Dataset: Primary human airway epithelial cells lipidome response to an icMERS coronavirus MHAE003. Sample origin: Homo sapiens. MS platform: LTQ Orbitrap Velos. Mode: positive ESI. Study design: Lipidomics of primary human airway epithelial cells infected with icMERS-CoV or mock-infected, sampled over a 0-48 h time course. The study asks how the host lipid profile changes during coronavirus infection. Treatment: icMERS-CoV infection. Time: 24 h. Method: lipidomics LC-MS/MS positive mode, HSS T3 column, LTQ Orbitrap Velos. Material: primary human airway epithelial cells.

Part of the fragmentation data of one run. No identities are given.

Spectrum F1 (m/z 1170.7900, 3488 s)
454.5268   424 / 530.6707   403 / 610.6197   394 / 709.6814   494 / 788.0311   474 / 803.9441   454 / 985.8741   341 / 1009.2174   999 / 1029.6405   356 / 1139.0372   543

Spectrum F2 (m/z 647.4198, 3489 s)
95.0856   12 / 264.2686   21 / 282.2794   17 / 363.1713   13 / 423.1716   153 / 479.2321   928 / 535.2944   999 / 535.3708   46 / 591.3577   843 / 647.4207   639

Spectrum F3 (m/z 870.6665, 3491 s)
184.2127   39 / 310.2527   33 / 490.5830   36 / 615.8494   75 / 676.7444   47 / 685.8318   999 / 758.1595   32 / 807.9841   51 / 812.9261   214 / 852.7827   149

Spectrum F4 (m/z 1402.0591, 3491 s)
364.3736   502 / 535.7972   72 / 585.7640   120 / 676.8078   434 / 725.8433   121 / 726.7549   999 / 746.8939   171 / 747.8301   73 / 899.1202   169 / 949.0474   241

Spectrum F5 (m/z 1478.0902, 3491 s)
364.3940   134 / 726.8148   841 / 732.8979   177 / 734.8977   235 / 744.9117   149 / 745.9701   99 / 746.9042   140 / 752.8102   999 / 758.9259   103 / 975.0823   262

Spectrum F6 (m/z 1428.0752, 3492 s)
363.4370   94 / 364.4081   391 / 390.4686   91 / 561.7991   86 / 585.7273   123 / 702.7690   623 / 726.8220   999 / 752.9044   74 / 925.1244   192 / 949.1428   100

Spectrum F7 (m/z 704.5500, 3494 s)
184.1976   56 / 364.4261   810 / 365.4359   999 / 366.4146   404 / 367.1517   53 / 390.4407   245 / 391.4367   404 / 392.4643   191 / 685.8035   276 / 686.8008   430

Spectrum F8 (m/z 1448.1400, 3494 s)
364.3798   120 / 504.5258   142 / 603.8051   520 / 604.7448   999 / 605.6931   353 / 703.8199   127 / 744.7771   415 / 745.7780   539 / 746.7983   598 / 969.2280   134

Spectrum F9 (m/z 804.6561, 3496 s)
94.9893   61 / 95.9323   61 / 184.0730   999 / 185.0771   131 / 186.0766   148 / 291.0514   55 / 301.2629   56 / 349.8185   65 / 382.0751   65 / 635.4998   58

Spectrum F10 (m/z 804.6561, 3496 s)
605.8250   201 / 619.7997   261 / 663.0537   83 / 663.9150   999 / 743.8340   74 / 745.6631   126 / 746.8594   101 / 748.8928   64 / 761.9908   74 / 786.9729   244

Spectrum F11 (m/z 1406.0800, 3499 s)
364.4272   324 / 561.8413   154 / 562.7767   147 / 702.7749   665 / 703.8287   999 / 704.7911   598 / 839.0261   72 / 925.1035   73 / 926.0859   183 / 927.1637   260

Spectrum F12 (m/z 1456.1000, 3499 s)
364.4122   135 / 390.3900   334 / 391.4490   163 / 702.8696   205 / 703.7336   322 / 704.8545   188 / 752.8453   478 / 753.7593   999 / 754.7805   591 / 953.2808   130

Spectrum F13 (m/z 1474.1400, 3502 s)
629.9058   422 / 630.7701   999 / 631.7737   702 / 702.9369   107 / 704.0089   135 / 770.7978   553 / 771.8434   824 / 772.8431   566 / 994.2222   201 / 995.1024   200

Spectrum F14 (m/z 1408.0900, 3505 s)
563.8016   257 / 702.8233   426 / 703.7891   873 / 704.7946   943 / 705.8055   999 / 706.8458   151 / 926.1882   143 / 927.1859   157 / 928.1741   279 / 929.1085   385

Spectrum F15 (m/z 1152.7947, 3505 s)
318.7173   118 / 498.4781   248 / 503.7584   151 / 578.6261   105 / 648.9863   223 / 666.9180   999 / 793.0493   146 / 829.0480   357 / 991.2588   245 / 1135.3883   423

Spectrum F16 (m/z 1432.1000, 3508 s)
364.3376   193 / 391.3713   241 / 702.7172   388 / 703.8168   488 / 704.7917   300 / 728.8398   520 / 729.8839   999 / 730.8841   440 / 952.0922   206 / 953.1178   389

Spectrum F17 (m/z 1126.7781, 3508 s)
498.5005   999 / 514.5128   236 / 622.8372   187 / 640.9597   409 / 802.8728   465 / 965.1263   518 / 987.2531   215 / 1014.9860   277 / 1068.1976   171 / 1109.7650   260

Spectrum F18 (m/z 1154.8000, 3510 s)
570.3754   551 / 666.8057   408 / 785.8000   368 / 789.8091   427 / 831.0413   369 / 899.0361   569 / 1097.3799   377 / 1123.1960   579 / 1132.2848   606 / 1137.1606   999

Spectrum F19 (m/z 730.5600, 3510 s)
184.0729   248 / 292.2993   24 / 293.3036   29 / 339.2890   622 / 340.2924   999 / 341.2951   528 / 390.2756   106 / 391.2792   153 / 392.2828   98 / 712.5521   21

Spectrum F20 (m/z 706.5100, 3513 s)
118.9794   33 / 183.7916   32 / 184.0731   999 / 227.9642   39 / 339.2906   55 / 340.2927   179 / 341.2964   240 / 342.2979   159 / 343.3024   65 / 499.6864   33

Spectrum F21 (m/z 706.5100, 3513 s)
184.1341   180 / 364.3902   353 / 365.4128   629 / 366.4152   999 / 564.7734   319 / 565.7745   790 / 647.5968   119 / 661.6990   348 / 687.7880   296 / 688.8407   244

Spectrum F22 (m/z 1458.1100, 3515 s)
587.7591   152 / 588.7623   160 / 589.8835   99 / 711.9119   58 / 728.8976   702 / 729.8419   999 / 730.8813   533 / 977.2950   77 / 978.1665   251 / 979.1462   220

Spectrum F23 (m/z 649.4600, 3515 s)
264.2683   437 / 265.2533   234 / 282.2790   459 / 300.2893   737 / 301.2929   159 / 536.3360   499 / 537.3419   999 / 593.4036   486 / 630.6178   144 / 631.6195   119

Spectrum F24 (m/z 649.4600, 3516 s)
536.5991   32 / 537.5803   74 / 591.6923   19 / 592.6966   312 / 593.6255   999 / 594.6553   32 / 630.8829   46 / 631.8837   41

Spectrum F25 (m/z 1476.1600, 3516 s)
629.8917   303 / 630.8303   615 / 631.8722   999 / 632.8268   419 / 747.7791   305 / 770.8367   316 / 772.0262   638 / 773.8571   636 / 774.9142   350 / 995.8469   294

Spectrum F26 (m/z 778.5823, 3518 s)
184.1747   16 / 227.2796   13 / 388.3944   165 / 389.4614   295 / 390.4180   999 / 391.3988   77 / 475.4261   29 / 637.7716   52 / 717.7526   31 / 760.7949   218

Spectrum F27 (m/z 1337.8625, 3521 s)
485.7828   48 / 566.7787   127 / 568.8071   102 / 770.9373   620 / 771.9429   386 / 772.8618   999 / 777.9836   41 / 1133.2919   55 / 1176.1072   38 / 1320.2972   42

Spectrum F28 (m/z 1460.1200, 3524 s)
340.3843   172 / 390.4480   344 / 391.4241   303 / 728.9030   463 / 729.8962   877 / 730.7765   999 / 731.8575   667 / 732.8146   351 / 981.1891   232 / 1384.0874   179

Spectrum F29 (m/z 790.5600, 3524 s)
184.0933   634 / 185.0809   141 / 186.1142   21 / 605.7358   999

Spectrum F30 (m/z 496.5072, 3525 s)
123.1647   562 / 167.1734   796 / 243.2840   241 / 244.2599   197 / 436.6990   166 / 452.0528   147 / 460.9652   953 / 462.4774   508 / 466.7238   999 / 468.6779   166

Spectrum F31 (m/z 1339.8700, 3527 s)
566.8337   98 / 746.7963   37 / 770.9442   178 / 772.0497   210 / 773.0334   999 / 773.9788   653 / 774.9413   67 / 967.9615   46 / 1171.5787   33 / 1190.8276   64

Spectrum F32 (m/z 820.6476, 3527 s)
95.0856   12 / 104.1071   73 / 124.9997   52 / 184.0731   999 / 185.0776   15 / 246.0884   36 / 255.2315   394 / 283.2631   391 / 311.2942   381 / 820.6363   24

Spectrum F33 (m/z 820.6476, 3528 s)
184.1603   633 / 284.1834   102 / 633.8260   146 / 635.8453   845 / 679.8145   999 / 761.8574   317 / 762.9683   347 / 777.8856   193 / 802.2275   123 / 803.0508   990

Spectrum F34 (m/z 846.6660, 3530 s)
104.1069   551 / 125.0001   41 / 184.0730   999 / 283.2633   37 / 309.2758   43 / 414.9200   32 / 661.6025   73 / 744.3580   29 / 805.4341   29 / 846.6579   173

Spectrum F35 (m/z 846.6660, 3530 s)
184.1289   34 / 508.6056   39 / 659.7709   111 / 660.8265   188 / 661.8873   999 / 705.8734   77 / 788.2479   79 / 788.9249   221 / 828.8842   77 / 829.8495   28

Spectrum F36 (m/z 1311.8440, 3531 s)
566.7614   32 / 567.7332   34 / 602.8220   27 / 744.9521   270 / 745.8593   102 / 746.9019   999 / 772.8821   39 / 788.9189   27 / 969.4619   29 / 1294.1931   29

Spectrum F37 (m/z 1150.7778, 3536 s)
520.8257   449 / 665.0242   564 / 759.1949   276 / 826.8918   334 / 952.1245   367 / 989.0227   999 / 1061.4363   417 / 1087.2582   806 / 1133.2806   550 / 1142.8640   247

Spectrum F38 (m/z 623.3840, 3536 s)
267.0390   13 / 323.1044   13 / 343.0725   105 / 399.1354   471 / 455.1975   996 / 511.2602   999 / 567.3219   33

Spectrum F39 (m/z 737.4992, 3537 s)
123.1161   46 / 184.0730   999 / 185.0765   333 / 186.0773   219 / 292.2992   64 / 368.3525   445 / 394.3722   31 / 441.3653   29 / 595.5673   26 / 625.4770   29

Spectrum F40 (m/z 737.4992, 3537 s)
184.1628   999 / 186.2298   191 / 590.8362   305 / 611.7064   120 / 612.8257   435 / 613.6869   178 / 681.7758   296 / 690.9674   134 / 718.9240   137 / 719.9321   346

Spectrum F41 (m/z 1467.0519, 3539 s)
466.9895   106 / 678.7920   111 / 720.9254   569 / 721.8599   370 / 746.9044   999 / 748.0045   432 / 760.8400   216 / 813.7954   102 / 903.5491   150 / 1452.9376   228

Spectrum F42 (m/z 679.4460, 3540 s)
112.1320   36 / 120.8861   34 / 184.0726   94 / 323.2595   97 / 324.2570   43 / 510.2838   75 / 566.3459   454 / 567.3495   999 / 622.4099   119 / 623.4120   658

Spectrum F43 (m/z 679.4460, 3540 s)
538.7020   59 / 566.6375   60 / 567.4755   69 / 621.6502   79 / 622.6401   633 / 623.6223   999 / 633.9366   38 / 660.8529   55 / 661.8044   120 / 662.7789   37

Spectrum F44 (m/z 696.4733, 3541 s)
551.8076   163 / 568.8306   80 / 584.7946   171 / 623.6232   236 / 639.0295   106 / 639.7835   220 / 640.9043   143 / 677.9765   234 / 678.9272   906 / 679.6618   999

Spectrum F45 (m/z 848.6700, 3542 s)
184.1567   999 / 185.1891   72 / 663.0052   81 / 663.9434   129 / 665.8356   87 / 788.8304   92 / 789.9183   291 / 790.9105   263 / 830.9666   478 / 831.9656   96

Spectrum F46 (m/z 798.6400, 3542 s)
184.1446   999 / 184.9031   67 / 615.7783   17 / 655.8207   64 / 656.8586   106 / 657.8040   767 / 658.4845   35 / 739.7913   36 / 740.8840   11 / 781.0317   14

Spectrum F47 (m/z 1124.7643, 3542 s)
311.7525   155 / 446.4745   145 / 538.5431   648 / 564.6064   215 / 639.0195   265 / 706.8362   299 / 801.1980   257 / 1089.4197   238 / 1107.1970   999 / 1108.3295   215

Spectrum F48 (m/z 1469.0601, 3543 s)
721.9039   999 / 729.8875   532 / 747.8235   488 / 767.8097   538 / 789.0314   748 / 814.8756   661 / 990.3992   560 / 1068.1553   348 / 1130.2491   374 / 1447.9468   393

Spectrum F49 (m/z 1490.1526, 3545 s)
629.8914   259 / 744.7321   754 / 745.9030   270 / 746.9219   999 / 747.9021   683 / 763.9100   342 / 770.8779   338 / 773.0012   549 / 788.9187   999 / 789.8943   978

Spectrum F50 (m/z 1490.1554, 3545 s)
628.7626   134 / 629.8737   398 / 728.8188   202 / 744.9432   260 / 745.8078   162 / 746.9048   759 / 762.8936   163 / 773.0387   259 / 788.9297   999 / 790.1366   155

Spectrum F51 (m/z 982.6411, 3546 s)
184.0729   301 / 266.3216   51 / 283.2626   999 / 284.2661   562 / 311.2939   881 / 312.2971   539 / 313.2987   57 / 417.7191   49 / 749.6804   48 / 868.3632   56

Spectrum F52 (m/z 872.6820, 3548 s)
184.1931   177 / 687.4015   230 / 688.0098   999 / 751.8477   66 / 760.1332   85 / 761.0181   61 / 813.0276   67 / 814.0479   152 / 815.0229   620 / 855.1511   166

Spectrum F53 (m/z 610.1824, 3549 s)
149.0448   266 / 167.0553   102 / 221.0841   358 / 239.0947   232 / 281.0511   170 / 285.0095   570 / 299.0617   329 / 355.0696   999 / 400.9847   156 / 418.9952   135

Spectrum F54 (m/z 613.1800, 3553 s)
149.0448   400 / 221.0840   420 / 285.0094   419 / 286.0096   442 / 287.0064   412 / 301.0585   282 / 355.0700   386 / 356.0701   912 / 357.0676   925 / 358.0678   999

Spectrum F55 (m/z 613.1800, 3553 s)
283.1437   54 / 355.1948   390 / 356.1844   771 / 357.1736   999 / 358.1834   880 / 373.2277   54 / 374.1835   46 / 556.5856   94 / 580.3329   153 / 596.1869   109

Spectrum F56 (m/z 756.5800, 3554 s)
154.9823   77 / 184.0731   999 / 365.3050   495 / 366.3082   951 / 367.3109   643 / 391.2816   184 / 392.2840   82 / 491.5779   75 / 573.4854   110 / 697.5163   130

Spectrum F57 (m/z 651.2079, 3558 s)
464.7050   135 / 565.5853   141 / 591.8259   381 / 592.7885   178 / 594.7521   315 / 595.6630   544 / 605.8167   147 / 632.7352   999 / 633.7653   858 / 634.8091   192

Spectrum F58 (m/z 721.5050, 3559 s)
184.1244   999 / 185.1350   184 / 580.7708   481 / 581.7904   284 / 607.7333   99 / 663.0723   79 / 663.7415   550 / 677.7251   63 / 703.9259   70 / 704.8378   92

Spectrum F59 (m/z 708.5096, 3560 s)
439.2034   30 / 495.2655   494 / 551.3282   999 / 607.3909   830 / 663.4536   248

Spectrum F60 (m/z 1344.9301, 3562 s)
321.7556   74 / 681.3130   70 / 956.1809   69 / 1071.2737   108 / 1180.9788   75 / 1205.6613   90 / 1230.8860   78 / 1241.4441   94 / 1248.6687   109 / 1335.8207   999

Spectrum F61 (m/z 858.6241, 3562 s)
195.0929   999 / 196.9549   569 / 246.2387   781 / 511.6010   152 / 659.7444   106 / 673.9454   958 / 718.0690   177 / 746.1418   116 / 800.0221   118 / 850.1696   128

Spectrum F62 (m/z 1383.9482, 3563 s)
805.8748   173 / 808.2891   492 / 814.6830   486 / 816.2007   999 / 816.9380   643 / 819.0135   273 / 1209.4569   404 / 1224.3251   180 / 1228.1846   264 / 1331.4116   250

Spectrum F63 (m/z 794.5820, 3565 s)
176.9779   74 / 184.0729   999 / 407.8419   71 / 439.1913   106 / 495.2496   111 / 496.2480   81 / 536.5213   70 / 551.3000   138 / 670.3046   68 / 702.2697   67

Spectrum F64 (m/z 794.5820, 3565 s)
607.8657   58 / 653.8339   802 / 654.8307   166 / 663.6914   78 / 671.8762   68 / 735.8961   999 / 736.9772   71 / 750.6532   72 / 751.8329   603 / 776.8700   261

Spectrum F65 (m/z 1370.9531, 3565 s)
585.1041   59 / 771.4410   108 / 788.9568   999 / 898.4102   70 / 953.3159   53 / 1081.2139   96 / 1084.5618   59 / 1155.1700   54 / 1251.2780   126 / 1334.7667   68

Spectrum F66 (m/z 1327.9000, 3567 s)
496.4902   120 / 551.5626   339 / 552.5684   180 / 553.5502   161 / 607.5125   238 / 608.6505   197 / 663.7722   671 / 664.7386   999 / 665.7277   462 / 788.9247   187

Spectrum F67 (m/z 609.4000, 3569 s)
383.1364   22 / 440.2048   86 / 441.2084   105 / 495.2623   70 / 496.2686   522 / 497.2713   999 / 551.3134   22 / 552.3311   180 / 553.3341   804 / 609.3964   138

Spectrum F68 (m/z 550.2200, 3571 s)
221.1844   246 / 283.3446   23 / 295.2402   171 / 369.2707   275 / 442.3974   24 / 443.3693   184 / 517.2925   44 / 519.8278   91 / 531.7056   610 / 533.2495   999

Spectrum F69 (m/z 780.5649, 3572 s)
389.4814   193 / 392.4850   277 / 393.3973   102 / 573.8444   97 / 638.8914   105 / 639.8810   999 / 640.6161   191 / 663.8419   92 / 665.6488   208 / 762.9465   356

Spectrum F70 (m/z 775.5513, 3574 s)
120.9657   94 / 164.0083   103 / 184.0731   999 / 185.0779   39 / 255.2322   76 / 283.2628   302 / 311.2926   109 / 495.2353   37 / 635.5348   61 / 733.5110   65

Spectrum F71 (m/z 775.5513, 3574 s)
184.1322   311 / 412.5003   144 / 591.8400   181 / 635.7222   202 / 653.8839   99 / 663.6886   640 / 664.7111   81 / 733.1920   195 / 733.8655   999 / 758.8851   58

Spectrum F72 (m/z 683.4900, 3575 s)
352.3674   212 / 387.1353   217 / 510.8175   215 / 527.2568   201 / 535.3772   210 / 557.8517   385 / 583.5783   205 / 627.7069   567 / 665.1281   263 / 665.8760   999

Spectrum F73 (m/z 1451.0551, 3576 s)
562.7113   342 / 564.7313   357 / 605.7512   228 / 606.7636   999 / 607.8550   232 / 608.6993   360 / 705.6694   147 / 747.8512   191 / 750.0277   183 / 998.2371   179

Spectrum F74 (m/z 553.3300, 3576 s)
384.1443   13 / 385.1457   17 / 439.2091   11 / 440.2065   95 / 441.2091   166 / 495.2671   15 / 496.2681   229 / 497.2714   999 / 553.3340   204

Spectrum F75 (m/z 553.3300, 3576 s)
495.4928   147 / 496.4836   999 / 497.4832   859 / 498.7723   12

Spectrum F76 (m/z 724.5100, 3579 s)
311.2661   88 / 364.4394   185 / 663.7081   345 / 664.6851   999 / 665.7935   719 / 666.8615   102 / 667.7040   163 / 681.7260   746 / 705.8298   88 / 706.9215   357

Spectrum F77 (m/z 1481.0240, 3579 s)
728.8067   437 / 748.0151   205 / 754.8431   999 / 763.0219   203 / 1003.0281   173 / 1090.4215   229 / 1100.1321   182 / 1312.4658   169 / 1359.9259   422 / 1444.3997   177

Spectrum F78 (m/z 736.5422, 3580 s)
184.0729   530 / 185.0765   185 / 256.7849   51 / 266.2841   514 / 292.2996   999 / 320.3268   72 / 475.2882   51 / 494.2287   72 / 495.2667   72 / 551.3275   118

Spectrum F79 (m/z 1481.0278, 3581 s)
332.3385   505 / 735.7985   999 / 747.0046   501 / 760.9232   974 / 930.3488   465 / 1063.0297   456 / 1096.4794   564 / 1274.9435   511 / 1349.9221   639 / 1458.7266   682

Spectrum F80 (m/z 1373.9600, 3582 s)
422.7476   125 / 593.0706   499 / 716.7983   168 / 788.8741   846 / 789.9349   999 / 1016.8877   152 / 1273.1697   118 / 1328.1716   413 / 1343.8396   160 / 1351.1914   243

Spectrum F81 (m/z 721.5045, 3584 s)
184.2123   999 / 185.2267   436 / 372.1655   222 / 434.3439   171 / 514.7560   161 / 546.6019   204 / 579.9916   459 / 580.8656   212 / 664.9493   241 / 690.2821   175

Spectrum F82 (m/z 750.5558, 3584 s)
550.1262   62 / 566.7911   65 / 607.8326   224 / 608.8832   167 / 609.8810   999 / 610.7339   92 / 663.8068   578 / 691.9714   77 / 707.0648   70 / 707.8350   162

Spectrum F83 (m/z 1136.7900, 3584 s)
279.7549   432 / 393.1133   326 / 595.6034   321 / 620.7216   360 / 633.0226   265 / 710.4833   355 / 739.3685   441 / 938.3511   479 / 1101.3134   328 / 1119.0461   999

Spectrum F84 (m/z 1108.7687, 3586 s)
460.5342   647 / 491.5597   639 / 520.4465   444 / 604.8120   407 / 696.4314   531 / 810.9332   388 / 896.8447   466 / 947.0142   999 / 1091.1464   872 / 1092.0405   565

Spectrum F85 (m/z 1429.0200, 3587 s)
464.3060   254 / 509.7775   414 / 727.0979   347 / 766.9845   400 / 788.6078   308 / 879.5631   280 / 953.9133   248 / 1107.6986   335 / 1188.0231   279 / 1411.1984   999

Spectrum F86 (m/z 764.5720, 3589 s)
184.2269   999 / 186.1999   227 / 585.0682   486 / 605.8938   217 / 663.9592   263 / 664.7667   968 / 665.7555   262 / 666.7133   752 / 746.9253   329 / 747.8907   342

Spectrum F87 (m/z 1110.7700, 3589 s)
331.2421   347 / 342.3532   333 / 759.0210   631 / 868.7660   391 / 929.7019   341 / 1028.2183   350 / 1031.0229   999 / 1051.1425   418 / 1064.2269   371 / 1093.4406   417

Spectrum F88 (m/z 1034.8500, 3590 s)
338.7630   288 / 448.4613   257 / 475.6909   270 / 498.5063   440 / 581.9338   268 / 810.9863   251 / 846.8223   286 / 923.0762   418 / 933.1654   418 / 1017.2867   999

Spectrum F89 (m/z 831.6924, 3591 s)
184.1399   999 / 184.7795   161 / 646.8793   31 / 690.9359   16 / 773.2008   21 / 773.9994   16 / 813.9342   146

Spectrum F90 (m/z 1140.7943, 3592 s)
448.2843   422 / 655.0961   408 / 797.2534   411 / 840.7446   576 / 961.1395   560 / 979.0125   873 / 980.2670   372 / 1029.3986   453 / 1060.5746   999 / 1123.2660   420

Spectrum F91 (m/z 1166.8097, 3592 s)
283.3467   397 / 668.6520   333 / 680.9645   999 / 782.5641   440 / 796.8657   459 / 1004.8650   367 / 1019.3499   309 / 1077.4902   359 / 1131.2040   343 / 1149.2114   872

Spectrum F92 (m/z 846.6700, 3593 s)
182.1740   18 / 184.1852   55 / 591.8736   47 / 659.9333   86 / 660.8666   145 / 661.8439   999 / 662.7007   28 / 705.9226   52 / 788.8912   162 / 828.9305   81

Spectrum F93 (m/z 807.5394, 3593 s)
106.9195   31 / 143.1259   31 / 184.0731   999 / 185.0766   243 / 186.0780   69 / 246.0895   111 / 318.3755   29 / 465.5663   28 / 495.2431   49 / 534.5306   27

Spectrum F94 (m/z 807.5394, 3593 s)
184.1760   479 / 665.8877   105 / 666.8405   999 / 675.8572   73 / 748.9132   261 / 749.8679   74 / 751.9105   75 / 758.2406   59 / 764.8516   102 / 790.0499   149

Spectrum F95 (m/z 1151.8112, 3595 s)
440.4445   357 / 503.3015   615 / 534.5640   455 / 539.9524   527 / 665.9883   999 / 766.2252   519 / 989.9073   383 / 1040.0221   523 / 1105.9974   359 / 1134.4850   879

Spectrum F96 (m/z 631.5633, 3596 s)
264.3315   447 / 265.3265   479 / 282.3384   63 / 293.3341   300 / 349.4223   168 / 557.6932   115 / 600.8389   56 / 601.8826   96 / 612.8154   423 / 613.7807   999

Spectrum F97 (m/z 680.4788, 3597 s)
318.6879   31 / 617.8356   27 / 620.9333   20 / 624.6632   70 / 634.8162   32 / 644.8946   56 / 645.8699   25 / 661.8992   60 / 662.8635   999 / 663.7621   275

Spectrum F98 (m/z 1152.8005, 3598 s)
540.4697   263 / 585.9938   418 / 631.1942   437 / 926.8077   253 / 933.3529   279 / 1073.4510   999 / 1080.4033   319 / 1094.3617   595 / 1136.2708   915 / 1143.3973   250

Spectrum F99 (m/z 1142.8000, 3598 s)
638.8640   999 / 656.9939   491 / 819.0327   338 / 952.8263   142 / 981.1420   186 / 1046.8656   159 / 1061.7223   203 / 1071.5605   141 / 1125.2949   466 / 1126.2716   173

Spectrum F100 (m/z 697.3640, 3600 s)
340.1602   286 / 341.0165   17 / 566.8764   40 / 639.0280   12 / 641.6649   21 / 677.9143   19 / 679.0875   100 / 680.4459   999
